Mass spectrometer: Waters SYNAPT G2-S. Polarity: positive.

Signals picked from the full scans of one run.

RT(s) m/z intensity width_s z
61 401.211 6.2e2 20 -
63 800.236 1.9e3 128 -
64 341.012 8.1e2 65 1
64 782.137 6.3e2 40 -
65 686.190 5.1e3 125 -
65 761.207 2.6e3 39 1
65 688.189 1.0e3 29 -
67 705.120 1.5e3 95 -
68 779.139 1.6e3 45 -
68 802.234 7.2e2 48 -
69 514.526 1.6e4 35 1
69 528.504 1.0e3 11 1
69 366.403 7.3e2 28 -
69 763.206 5.8e2 8 -
70 458.464 1.6e4 35 1
70 486.495 9.7e3 34 1
70 687.190 2.2e3 113 -
70 394.434 5.8e2 10 -
71 570.587 9.8e2 16 -
71 422.465 6.6e2 29 -
72 402.403 1.1e3 17 1
72 530.519 9.3e2 26 -
72 472.444 6.1e2 23 -
72 474.458 6.0e2 29 -
74 326.373 1.4e3 23 1
75 388.387 2.7e3 43 -
76 360.357 2.3e5 62 1
76 268.296 5.4e3 39 1
76 542.556 7.1e2 17 -
78 332.326 3.4e5 61 1
79 240.265 8.1e3 61 1
80 389.391 8.4e2 38 -
81 335.335 6.5e2 29 -
83 304.295 1.4e4 67 1
83 284.327 7.6e3 27 1
84 550.619 3.3e3 83 -
84 781.138 9.6e2 33 -
84 142.033 7.4e2 26 -
87 212.234 5.5e2 25 -
88 551.622 1.5e3 124 1
89 402.091 6.0e2 16 -
90 114.891 6.5e2 7 -
90 376.350 6.0e2 17 -
91 375.092 9.0e2 22 1
91 226.177 6.2e2 16 -
92 348.321 6.1e2 20 -
95 801.243 8.6e2 13 -
95 665.569 6.3e2 9 1
96 281.047 9.4e2 110 -
96 781.137 8.6e2 20 -
102 707.118 9.0e2 80 -
102 613.181 6.2e2 9 -
115 230.244 1.0e3 84 -
116 439.165 1.1e3 54 -
116 802.235 7.5e2 37 -
116 139.912 6.9e2 22 -
117 401.210 5.9e2 70 1
118 359.118 5.7e2 19 1
119 610.174 5.5e3 110 -
119 281.085 1.9e3 53 -
119 194.150 6.8e2 12 -
120 612.172 2.4e3 88 -
120 536.156 1.8e3 55 -
120 176.872 8.6e2 53 -
120 530.520 7.1e2 20 -
120 538.154 6.9e2 36 -
121 112.894 1.0e3 25 -
121 706.122 1.0e3 24 -
121 258.275 6.1e2 11 -
122 355.064 1.2e3 88 -
122 350.106 5.7e2 62 -
123 611.174 3.3e3 108 -
123 780.138 1.2e3 58 -
123 265.112 7.4e2 17 -
124 537.157 9.7e2 41 -
124 160.899 7.8e2 30 -
125 760.208 5.4e3 178 -
126 684.191 9.5e3 161 1
127 781.137 9.8e2 48 -
127 836.234 9.4e2 3 -
127 111.090 6.7e2 34 -
128 402.091 8.1e2 25 -
131 613.172 9.7e2 32 1
136 613.178 5.8e2 7 -
137 688.183 8.4e2 26 -
145 762.211 9.5e2 17 -
152 801.234 1.4e3 12 -
154 401.213 6.0e2 13 -
157 241.268 9.7e2 62 -
163 801.235 1.2e3 21 -
165 665.574 6.1e2 27 -
172 802.236 6.9e2 19 -
173 570.588 5.7e2 24 -
181 665.571 7.8e2 65 1
183 124.023 8.4e2 41 -
186 779.137 1.7e3 19 -
190 780.139 1.3e3 59 -
191 706.121 6.3e2 32 -
192 265.112 1.1e3 46 -
196 423.192 1.2e3 70 -
197 615.393 1.1e3 22 1
200 705.120 8.3e2 20 -
200 707.120 6.0e2 10 1
201 392.237 6.5e2 6 -
206 762.206 1.2e3 10 -
209 182.187 2.6e3 72 -
218 781.137 1.4e3 65 1
219 779.138 1.9e3 64 -
221 389.391 5.7e2 8 -
223 294.168 5.5e2 27 -
232 705.122 6.9e2 21 -
240 687.195 8.2e2 6 -
244 124.023 9.8e2 24 -
248 439.165 1.3e3 80 1
252 144.100 6.9e2 13 -
253 281.085 2.2e3 20 -
254 275.102 1.3e3 36 1
254 150.110 9.9e2 38 -
254 169.131 8.5e2 20 -
254 226.104 7.6e2 14 -
254 118.084 7.4e2 13 -
255 833.228 5.9e3 169 1
255 194.115 6.6e2 8 -
255 164.089 5.9e2 10 -
256 832.227 6.8e3 84 -
256 297.140 1.4e3 10 1
256 402.092 1.3e3 13 -
256 315.081 1.2e3 9 -
256 226.177 8.1e2 9 -
256 139.048 7.2e2 10 -
256 281.047 6.6e2 21 -
256 168.045 5.8e2 12 -
257 758.209 9.8e3 210 -
257 760.208 5.7e3 41 1
257 265.112 4.2e3 9 1
257 186.071 1.6e3 7 -
257 386.117 1.5e3 8 -
257 375.092 1.2e3 19 -
257 194.076 8.9e2 14 -
257 287.088 7.0e2 10 -
257 385.141 6.2e2 10 -
257 182.078 6.1e2 6 -
257 194.151 5.8e2 11 -
258 111.090 8.4e3 5 -
258 170.126 6.0e3 5 1
258 129.100 5.2e3 5 -
258 252.167 2.7e3 5 -
258 359.118 2.1e3 9 1
258 423.192 1.4e3 16 1
258 289.067 1.4e3 10 -
258 288.083 1.3e3 8 1
258 299.105 1.2e3 10 -
258 665.571 8.5e2 26 -
260 686.190 4.2e3 11 1
260 610.174 2.6e3 16 -
260 611.174 1.8e3 12 -
260 231.062 9.0e2 11 -
261 612.172 1.5e3 13 1
261 536.155 8.1e2 11 1
263 799.236 2.9e3 7 -
264 800.234 3.5e3 5 1
264 803.227 7.6e2 4 -
266 787.218 9.3e2 4 -
269 615.393 9.8e2 15 -
271 762.212 6.1e2 12 -
280 176.873 1.5e3 5 -
280 779.139 1.5e3 10 1
280 439.165 1.0e3 12 1
280 705.118 8.6e2 7 1
280 136.938 7.0e2 4 -
281 779.134 1.5e3 13 1
281 160.899 5.9e2 16 -
289 801.235 7.1e2 17 -
292 124.022 7.1e2 23 -
297 799.243 5.6e2 9 -
304 253.045 6.1e2 4 -
306 253.043 5.7e2 11 -
311 388.388 6.9e2 5 -
313 836.225 7.0e2 27 -
314 762.208 6.0e2 8 -
316 281.085 6.8e2 7 -
316 375.092 6.1e2 9 -
320 186.992 2.0e3 3 -
320 104.990 1.7e3 4 -
320 144.925 9.4e2 6 -
320 253.044 9.3e2 7 -
320 128.951 8.9e2 5 -
320 202.966 6.3e2 4 -
331 800.236 7.3e2 60 -
335 836.221 6.8e2 18 -
343 217.102 7.1e2 4 -
343 799.243 5.8e2 8 -
350 230.244 6.5e2 89 -
360 194.114 6.2e2 20 -
361 294.168 6.5e2 60 -
362 285.329 7.0e2 11 -
365 836.216 6.3e2 3 1
369 439.165 5.8e2 57 -
370 392.240 9.7e2 239 1
375 836.223 8.9e2 20 -
